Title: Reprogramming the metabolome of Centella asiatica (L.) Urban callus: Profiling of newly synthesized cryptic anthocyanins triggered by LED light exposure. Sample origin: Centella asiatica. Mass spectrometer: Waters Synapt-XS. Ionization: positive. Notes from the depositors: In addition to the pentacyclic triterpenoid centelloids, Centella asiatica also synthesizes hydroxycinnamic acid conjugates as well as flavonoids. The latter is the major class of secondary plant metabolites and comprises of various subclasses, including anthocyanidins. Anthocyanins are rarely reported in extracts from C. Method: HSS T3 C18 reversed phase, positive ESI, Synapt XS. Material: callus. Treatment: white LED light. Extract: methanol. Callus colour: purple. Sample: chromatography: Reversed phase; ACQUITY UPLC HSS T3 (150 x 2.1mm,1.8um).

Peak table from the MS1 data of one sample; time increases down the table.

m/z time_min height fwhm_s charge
408.165 4.23 2.6e2 4 1
305.134 4.23 2.5e2 3 -
227.100 4.24 2.9e2 3 -
285.122 4.27 4.5e2 3 -
488.210 4.27 4.3e2 2 1
171.160 4.28 2.7e2 1 -
270.168 4.29 3.2e2 5 -
171.127 4.30 4.9e2 4 -
502.235 4.30 6.3e2 7 1
200.005 4.31 4.2e2 10 -
488.213 4.31 3.2e2 2 1
249.075 4.31 2.3e2 3 -
299.119 4.31 3.7e2 3 -
171.162 4.33 2.8e2 5 -
197.097 4.33 2.7e2 5 -
362.145 4.33 2.4e2 2 -
281.135 4.34 2.8e2 4 -
194.133 4.34 2.4e2 7 -
488.207 4.35 2.9e2 6 1
270.162 4.35 2.7e2 1 -
187.141 4.35 2.1e2 7 -
377.224 4.36 2.4e2 5 -
464.214 4.36 2.2e2 4 -
158.974 4.38 4.1e2 22 -
280.118 4.38 2.6e2 6 -
377.109 4.38 2.1e2 2 -
158.015 4.39 3.8e2 32 -
330.195 4.39 5.3e2 5 -
394.164 4.39 3.5e2 4 -
490.253 4.39 2.4e2 5 -
283.187 4.40 3.4e2 3 -
321.138 4.40 2.2e2 6 -
356.181 4.41 4.1e2 2 -
399.124 4.41 3.0e2 3 -
281.139 4.41 2.2e2 2 -
330.191 4.44 4.8e2 11 -
171.163 4.44 2.8e2 11 -
194.133 4.44 2.3e2 8 -
388.154 4.46 2.9e2 6 1
356.181 4.47 3.2e2 3 -
